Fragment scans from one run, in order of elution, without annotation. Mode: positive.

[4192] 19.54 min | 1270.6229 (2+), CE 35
strong (>30%): 1210.4078
medium (5-30%): 1048.5085 1030.4282
weak (<5%): 592.5145 1252.5490 754.4030 1108.4193 1090.5334 1192.5472 652.5236

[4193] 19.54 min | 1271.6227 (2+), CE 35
strong (>30%): 1211.4830 1210.4978
medium (5-30%): 1049.4827 1048.4570 1031.4613
weak (<5%): 593.5192 592.4357 1030.4579 755.5524 754.6297 1109.5103 1253.6868 1108.5210 1252.5918

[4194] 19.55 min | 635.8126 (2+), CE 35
strong (>30%): 575.4273
medium (5-30%): 617.2523 473.3481 413.4094 576.6603 472.4460
weak (<5%): 577.9438 557.0541 426.3571 574.3088 539.4842 255.4367 558.6418 434.9159

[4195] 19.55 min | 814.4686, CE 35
strong (>30%): 754.4346
medium (5-30%): 574.4687 592.3951
weak (<5%): 634.4061 652.4201 545.3029 796.5168

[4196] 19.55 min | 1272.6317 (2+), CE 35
strong (>30%): 1212.5500 1211.6600
medium (5-30%): 1210.7222 1050.5457 1049.6108
weak (<5%): 1032.4874 1031.4517 593.5323 1254.4392 1213.6667 755.4172 754.4148 592.4524 1092.4270

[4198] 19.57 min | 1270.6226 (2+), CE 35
strong (>30%): 1210.4602
medium (5-30%): 1048.4757 1030.5387 1252.6227
weak (<5%): 592.3962 754.5032 1108.4341 1090.4191 634.4132 1078.5303 412.3792

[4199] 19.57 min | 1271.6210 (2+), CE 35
strong (>30%): 1211.4746 1210.4440
medium (5-30%): 1049.5084 1031.5723
weak (<5%): 1253.5924 1030.4893 593.4077 1048.3352 592.3818 754.4711 755.5515 1090.4414 1091.6375 1109.5420

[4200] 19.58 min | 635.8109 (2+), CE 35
strong (>30%): 575.3405
medium (5-30%): 617.2679
weak (<5%): 473.5233 578.2938 413.1674 576.3981 557.5872 455.2641 591.3050 452.3519 539.2818 436.2600 515.4791 256.3116

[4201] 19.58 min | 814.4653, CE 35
strong (>30%): 754.4236
medium (5-30%): 574.4854 592.3970
weak (<5%): 634.3001 652.5145 796.3496 545.3689

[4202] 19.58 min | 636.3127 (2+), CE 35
strong (>30%): 618.3371 576.4016
medium (5-30%): 415.2749 474.4360 483.2352 655.4315 255.2099 588.4382 570.6194 370.2003 616.2357 273.1757 550.4528 387.2978

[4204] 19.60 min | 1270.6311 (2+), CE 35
strong (>30%): 1210.4663
medium (5-30%): 1048.4011 1030.5238
weak (<5%): 592.4619 1252.5732 754.5229 1108.5188 1090.4060

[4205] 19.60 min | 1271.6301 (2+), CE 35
strong (>30%): 1211.5455 1210.6475
medium (5-30%): 1049.5980 1048.5222
weak (<5%): 1031.5350 592.3831 593.4449 754.3959 1253.6240 755.4189 1030.2817 1109.4757 1091.5066 1108.4188

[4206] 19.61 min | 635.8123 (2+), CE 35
strong (>30%): 575.5221 617.2701 618.4003 221.1890 473.1202 482.1813
medium (5-30%): 465.2825 423.1586 474.1452 397.2045 415.4231 591.3898 488.3603 365.3613

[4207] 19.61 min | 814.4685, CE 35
strong (>30%): 754.4224
medium (5-30%): 592.3900 574.4695
weak (<5%): 652.4714 634.3411 796.4302 545.2909

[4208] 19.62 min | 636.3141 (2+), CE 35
strong (>30%): 618.3231 576.5358
medium (5-30%): 474.1757 507.1543 489.2776 528.1352 555.3109 376.0943 342.0123 221.3069 617.7053 282.1373 581.6695 803.0598

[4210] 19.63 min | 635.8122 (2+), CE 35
strong (>30%): 617.2153 618.2129 473.2155
medium (5-30%): 575.3325 474.2360 221.1032 465.1642 397.3200 506.2189 600.5462 481.2897 423.6172 622.5605 415.4141

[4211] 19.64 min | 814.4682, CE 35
strong (>30%): 754.3774
medium (5-30%): 574.4062 592.4963
weak (<5%): 634.3713 545.4232 652.4747 796.4499

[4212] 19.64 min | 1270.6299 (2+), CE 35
strong (>30%): 1210.4329
medium (5-30%): 1048.4900 1030.5522
weak (<5%): 592.4469 1252.4146 754.4491 1108.4360 1090.3652 574.4465 1078.6179 1192.6077

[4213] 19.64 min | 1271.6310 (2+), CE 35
strong (>30%): 1211.6125 1210.6526
medium (5-30%): 1049.5459 1048.4504 592.4177
weak (<5%): 1031.5164 593.4094 1030.5093 1253.5013 754.3356 755.5032 1108.4100 1109.7386 1091.4600

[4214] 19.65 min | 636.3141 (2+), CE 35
strong (>30%): 618.2249
medium (5-30%): 474.2319 473.5447 554.6114 582.5407 342.2010 581.9182 575.4103 600.2645 571.1791 437.0150 572.1940 555.2921 576.4149

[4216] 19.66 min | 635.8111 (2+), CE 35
strong (>30%): 617.2270 473.2349 618.1910 506.0625 571.1323
medium (5-30%): 397.0979 474.0548 221.0830 342.2747 487.5052 515.8540 415.2562 575.4959 463.3585

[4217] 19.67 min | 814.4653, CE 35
strong (>30%): 754.4098
medium (5-30%): 592.3840 574.4965
weak (<5%): 634.3270 652.3846 545.2913 796.4135

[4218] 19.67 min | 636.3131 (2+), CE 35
strong (>30%): 618.3105 474.1798
medium (5-30%): 581.9897 455.9550 342.2559 430.2904 571.2726 617.5190 489.3297 507.2823 576.5077 473.0008 554.4394 475.3740

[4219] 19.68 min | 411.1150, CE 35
strong (>30%): 392.9753 260.9929
medium (5-30%): 375.1667 399.8029 327.0074 230.8485 348.7556 304.0081 269.1766 219.1338 249.1017 210.9948
weak (<5%): 213.9328 340.6935

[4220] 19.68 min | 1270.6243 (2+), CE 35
strong (>30%): 1210.4308
medium (5-30%): 1048.4276 592.3580 1030.5039
weak (<5%): 1252.6113 754.4290 1108.4432 1090.5071 574.3746 1078.6125

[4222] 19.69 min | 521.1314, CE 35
strong (>30%): 273.1051
medium (5-30%): 503.0130 315.0618 381.0535 485.0236 297.1320 339.1177
weak (<5%): 153.1267 383.0908 195.1087 401.0552 179.0862 467.0181

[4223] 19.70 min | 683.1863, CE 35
strong (>30%): 664.9261 417.1367 521.1616 647.0504
medium (5-30%): 315.1171 459.1259 435.2770 339.1541 273.0570 545.0507 562.7247 527.0775 610.9854 381.1730

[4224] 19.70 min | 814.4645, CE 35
strong (>30%): 754.3243
medium (5-30%): 574.4764 592.4565
weak (<5%): 634.4441 545.3511 652.3682 796.4636

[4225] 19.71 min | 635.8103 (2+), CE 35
strong (>30%): 617.2126 473.1780
medium (5-30%): 618.2912 554.4216 575.3897 474.2640 342.0010 571.2365 221.1668 415.3007 591.3163 506.1922 862.1249 475.1514

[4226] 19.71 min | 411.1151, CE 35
strong (>30%): 392.9980 396.1149
medium (5-30%): 231.2529 261.0248 313.9740 178.2234 161.1629 337.2640 291.1600 365.3304 322.9589 177.1944 327.0734 362.6934

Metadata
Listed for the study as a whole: Solanum lycopersicum, Solanum peruvianum, Solanum pennellii, Solanum galapagense
Instrument: LTQ-FT (Thermo Fisher Scientific)
Run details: organism: Solanum pimpinellifolium; cultivar: LA1589; tissue: fruit
Project: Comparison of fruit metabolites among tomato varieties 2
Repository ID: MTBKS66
